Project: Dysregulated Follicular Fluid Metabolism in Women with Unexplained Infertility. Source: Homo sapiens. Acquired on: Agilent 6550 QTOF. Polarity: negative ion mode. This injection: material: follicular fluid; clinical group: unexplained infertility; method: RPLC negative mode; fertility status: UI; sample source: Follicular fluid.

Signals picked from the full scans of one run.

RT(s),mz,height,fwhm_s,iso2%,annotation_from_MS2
516,971.599,3.0e4,23,-,
516,397.268,2.2e4,27,-,
519,602.294,3.0e4,34,-,
519,309.168,1.4e4,49,-,
522,612.323,4.4e4,35,-,
522,552.302,2.3e4,31,-,
522,319.222,9.0e3,65,-,
526,321.238,5.7e4,27,-,
526,947.600,2.0e4,31,15,
526,792.476,6.5e3,38,-,
529,439.243,1.3e4,58,-,
529,465.273,7.8e3,74,-,
529,345.238,7.7e3,35,-,
533,271.224,1.1e5,31,2,
533,297.239,5.3e4,31,-,
533,526.289,3.4e4,28,-,
533,353.194,7.9e3,44,-,
539,540.325,2.6e6,45,5,
539,973.614,1.2e4,41,-,
539,365.264,1.2e4,28,-,
543,436.278,1.8e4,31,-,
543,383.231,1.4e4,31,37,
543,537.324,1.2e4,48,-,
543,413.299,6.6e3,44,-,
547,480.305,1.9e6,51,4,
547,347.255,2.2e5,24,-,
547,323.255,6.7e4,27,-,
547,595.282,3.9e4,41,-,LPI 18:2; C27H49O12P [M-H]-
547,842.582,1.0e4,24,24,
550,530.297,1.4e6,54,33,
550,619.282,8.6e4,38,-,LPI 20:4; C29H49O12P [M-H]-
550,279.229,8.2e4,28,-,
550,590.339,6.8e4,48,-,C27H54NNaO9P-
550,415.317,5.2e4,24,-,
550,303.229,5.0e4,24,-,
550,806.493,2.2e4,38,16,
550,910.644,1.6e4,24,17,
550,483.305,1.0e4,20,-,
554,255.229,6.9e4,62,-,
554,580.309,4.7e4,31,-,
554,614.338,1.5e4,41,-,
554,462.294,9.2e3,28,-,
557,566.341,5.1e5,35,-,C27H53NO9P-
557,506.320,3.5e5,35,-,
557,311.165,2.1e5,44,5,
557,327.228,5.4e4,27,-,
557,604.302,1.2e4,68,-,
560,556.312,4.2e5,31,-,
560,391.280,4.1e4,24,-,
560,524.329,2.4e4,30,-,
560,820.508,1.9e4,30,-,
560,514.301,1.7e4,30,-,
560,349.266,1.4e4,38,-,
560,621.295,1.2e4,45,-,
560,592.296,7.3e3,41,-,
564,554.338,6.3e4,27,-,
564,299.255,6.0e4,30,-,
564,466.325,3.2e4,30,-,
564,526.344,3.1e4,30,-,
564,464.310,3.0e4,44,-,
564,516.314,2.7e4,27,31,
564,975.632,2.0e4,27,16,
564,616.354,1.6e4,27,-,
564,421.221,1.6e4,34,-,
564,606.323,1.5e4,30,79,
564,373.270,1.3e4,24,-,
564,598.286,1.2e4,30,34,
564,588.255,1.0e4,27,75,
567,544.314,4.5e4,27,31,
567,293.175,3.8e4,51,-,
567,494.320,3.7e4,27,-,
567,392.310,3.2e4,20,-,
567,325.270,2.9e4,24,-,
567,321.216,2.5e4,41,-,
567,582.323,2.5e4,21,-,
567,592.354,2.4e4,31,-,
567,393.301,1.3e4,23,-,
567,483.363,1.2e4,41,-,
567,597.297,1.2e4,41,-,
567,461.323,1.1e4,48,-,
567,305.244,1.1e4,30,-,
567,397.201,1.1e4,86,-,
567,367.189,6.4e3,52,-,
570,325.181,3.5e5,41,5,
570,281.245,9.8e4,27,-,
570,329.244,4.5e4,27,-,
570,552.360,2.4e4,34,-,
570,492.341,2.1e4,31,-,
570,437.321,1.5e4,41,-,
570,337.201,1.0e4,47,-,
570,584.327,7.7e3,20,-,
570,447.308,6.6e3,20,-,
570,444.081,6.5e3,24,-,
574,463.338,4.5e4,41,-,
574,375.285,1.7e4,27,-,
574,433.230,8.6e3,45,-,
574,457.231,6.8e3,48,-,
574,381.227,6.7e3,38,-,
577,426.296,2.6e4,24,-,
577,449.322,9.0e3,23,-,
581,331.260,5.8e4,25,-,
581,848.539,2.1e4,31,18,
581,565.337,1.5e4,18,-,
581,451.337,8.3e3,38,-,
584,568.357,2.1e6,31,5,
584,558.328,1.7e6,31,32,
584,508.336,1.4e6,31,4,C25H51NO7P-
584,489.353,3.2e4,37,-,
584,394.327,1.8e4,25,-,
584,419.312,1.5e4,31,-,
584,834.523,9.7e3,44,-,
584,355.260,9.3e3,28,-,
584,491.279,7.7e3,56,-,
584,307.260,7.5e3,28,-,
588,283.260,6.1e4,37,-,
588,594.371,1.5e4,33,-,
588,584.341,1.4e4,30,-,
588,862.555,1.4e4,27,-,
588,636.342,1.3e4,34,-,
588,479.280,1.1e4,40,-,
588,534.352,9.0e3,30,-,
588,620.324,8.6e3,37,-,
588,453.352,7.1e3,31,-,
591,465.352,4.5e4,43,-,
591,439.372,4.4e4,23,-,
591,421.328,2.4e4,23,-,
591,616.285,1.9e4,43,60,
591,475.349,1.8e4,21,-,
591,626.314,1.7e4,34,36,
591,428.312,1.6e4,23,-,
591,413.358,8.8e3,24,-,
591,880.634,8.2e3,20,-,
591,443.312,7.1e3,26,-,
591,507.361,6.8e3,33,-,
595,357.276,2.1e5,22,-,
595,339.196,1.8e5,40,5,
595,393.252,1.8e4,22,38,
595,961.472,6.6e3,16,-,
598,671.262,1.1e6,19,36,
598,445.328,2.1e5,22,-,
598,681.290,1.9e5,19,7,
598,537.410,1.1e5,22,-,
598,467.369,9.4e4,22,-,
598,423.341,1.7e4,16,-,
598,427.373,1.4e4,22,-,
598,333.275,9.7e3,22,-,
598,968.685,9.7e3,22,-,
598,975.488,7.0e3,16,-,
598,993.568,6.7e3,13,-,
601,539.426,2.4e5,22,7,
601,441.390,9.3e4,19,5,
601,477.364,3.3e4,19,51,
601,511.393,2.5e4,29,-,
601,554.374,1.2e4,26,-,
601,513.408,1.1e4,26,-,
601,391.221,1.0e4,32,-,
601,582.370,7.9e3,26,-,
601,446.097,7.7e3,22,-,
601,444.099,7.7e3,19,-,
604,447.344,1.2e5,22,-,
604,517.384,9.4e4,29,-,
604,491.369,6.7e4,26,-,
604,397.364,5.5e4,19,-,
604,425.359,3.9e4,19,-,
604,421.363,2.6e4,22,-,
604,359.290,2.5e4,18,-,
604,409.363,2.5e4,25,-,
604,435.342,2.3e4,25,-,
604,535.393,2.2e4,40,-,
604,533.378,1.3e4,36,-,
604,653.294,1.1e4,25,-,
604,561.407,9.3e3,22,-,
604,572.345,8.5e3,26,-,
604,599.312,7.9e3,29,-,
604,457.339,7.8e3,22,-,
604,522.351,6.9e3,19,-,
604,481.382,6.4e3,22,-,
607,493.384,9.0e4,28,-,
607,449.358,8.8e4,22,-,
607,437.357,1.2e4,53,-,
607,459.350,1.0e4,16,-,
607,515.368,1.0e4,35,-,
607,583.250,7.9e3,22,-,
607,555.375,7.0e3,29,-,
610,473.355,1.1e5,25,-,
610,519.400,9.0e4,35,-,
610,635.284,3.8e4,16,11,
610,423.378,3.6e4,19,-,
610,565.330,1.4e4,36,-,
610,431.345,1.1e4,25,-,
610,611.480,8.9e3,25,-,
610,461.359,8.8e3,16,-,
610,471.341,7.8e3,28,-,
610,407.290,7.5e3,16,-,
610,193.812,7.0e3,45,-,
613,591.456,1.7e5,32,-,
613,197.805,1.7e5,42,-,
613,195.808,1.5e5,42,-,
613,411.380,1.1e5,16,4,
613,495.399,7.9e4,19,9,
